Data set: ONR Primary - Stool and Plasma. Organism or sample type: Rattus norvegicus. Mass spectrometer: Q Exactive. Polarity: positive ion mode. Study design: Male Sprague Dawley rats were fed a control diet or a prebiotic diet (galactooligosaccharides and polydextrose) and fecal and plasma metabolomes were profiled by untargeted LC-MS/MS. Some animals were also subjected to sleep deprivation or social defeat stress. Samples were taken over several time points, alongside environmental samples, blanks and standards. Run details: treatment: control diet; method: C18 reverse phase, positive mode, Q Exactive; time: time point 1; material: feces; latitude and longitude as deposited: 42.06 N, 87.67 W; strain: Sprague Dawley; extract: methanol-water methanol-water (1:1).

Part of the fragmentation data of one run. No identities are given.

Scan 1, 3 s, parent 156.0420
156.0421; 100 | 113.9640; 49 | 72.9378; 39 | 131.9744; 32 | 74.0971; 19 | 90.9482; 16 | 130.0630; 11 | 115.9643; 5 | 108.9588; 4 | 114.9662; 2

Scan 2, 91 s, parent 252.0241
252.0242; 100 | 226.0442; 16 | 208.0965; 14 | 233.0922; 12 | 84.0813; 11 | 86.0969; 10 | 101.0606; 10 | 207.0772; 9 | 236.0899; 9 | 70.0660; 7

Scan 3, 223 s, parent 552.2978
552.2960; 100 | 86.0969; 14 | 70.0657; 12 | 140.0683; 9 | 84.0809; 6 | 116.0709; 6 | 120.0812; 4

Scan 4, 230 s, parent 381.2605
381.2612; 100 | 283.2415; 11 | 86.0970; 9 | 95.0859; 8 | 84.0813; 7 | 121.1016; 6 | 187.1484; 6 | 175.1488; 6 | 72.0815; 6 | 173.1322; 5

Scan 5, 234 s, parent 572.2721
572.2733; 100 | 86.0970; 10 | 70.0658; 6 | 116.0708; 5 | 84.0812; 5 | 383.0674; 5 | 142.8750; 4 | 104.0548; 4 | 167.9983; 4 | 384.7217; 4

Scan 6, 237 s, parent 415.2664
415.2666; 100 | 70.0658; 10 | 397.2557; 7 | 84.0814; 5 | 127.1118; 5 | 397.3075; 5 | 86.0969; 5 | 277.7188; 4 | 121.1013; 4 | 55.0819; 4

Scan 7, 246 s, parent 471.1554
471.1552; 100 | 144.1019; 16 | 84.0813; 16 | 107.0860; 9 | 341.0922; 8 | 86.0970; 8 | 72.0812; 6 | 180.0688; 5 | 127.8950; 5 | 116.0709; 5

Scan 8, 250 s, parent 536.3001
536.3010; 100 | 70.0658; 11 | 86.0971; 7 | 517.3832; 4 | 277.1549; 4 | 413.3314; 4 | 496.0650; 4 | 258.0522; 3

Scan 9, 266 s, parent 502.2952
502.2927; 100 | 228.7983; 8 | 420.8488; 8 | 107.0858; 7 | 181.1142; 7 | 132.9541; 6 | 70.0655; 6 | 334.2569; 6

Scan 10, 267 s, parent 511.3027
511.3035; 100 | 86.0970; 12 | 352.4003; 6 | 130.0859; 5 | 97.1014; 5 | 141.0600; 5

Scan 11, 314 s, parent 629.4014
629.4028; 100 | 140.0684; 18 | 219.4536; 7 | 203.2134; 7 | 154.4091; 7 | 88.2848; 6 | 52.8135; 5

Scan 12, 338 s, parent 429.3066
429.3078; 100 | 81.0705; 12 | 109.1015; 11 | 95.0859; 11 | 135.1169; 9 | 93.0700; 8 | 159.1167; 7 | 133.1016; 7 | 333.1320; 6 | 169.9124; 6

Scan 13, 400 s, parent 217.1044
217.1041; 100 | 121.1014; 16 | 135.1169; 12 | 157.0260; 11 | 81.0706; 10 | 107.0858; 9 | 147.1172; 8 | 161.1327; 8 | 109.1015; 8 | 170.2188; 8

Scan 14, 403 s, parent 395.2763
395.2773; 100 | 86.0970; 28 | 132.1019; 27 | 257.2634; 7 | 62.9981; 5

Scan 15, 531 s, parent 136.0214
136.0215; 100 | 93.0703; 8 | 95.0611; 6 | 109.0762; 5 | 94.9005; 5 | 116.0757; 5 | 107.0856; 4 | 96.0689; 3 | 115.0755; 3 | 95.0490; 3

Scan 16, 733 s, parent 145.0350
122.0194; 100 | 84.9602; 18 | 121.9663; 12 | 97.0079; 8 | 145.0352; 5 | 102.9705; 4
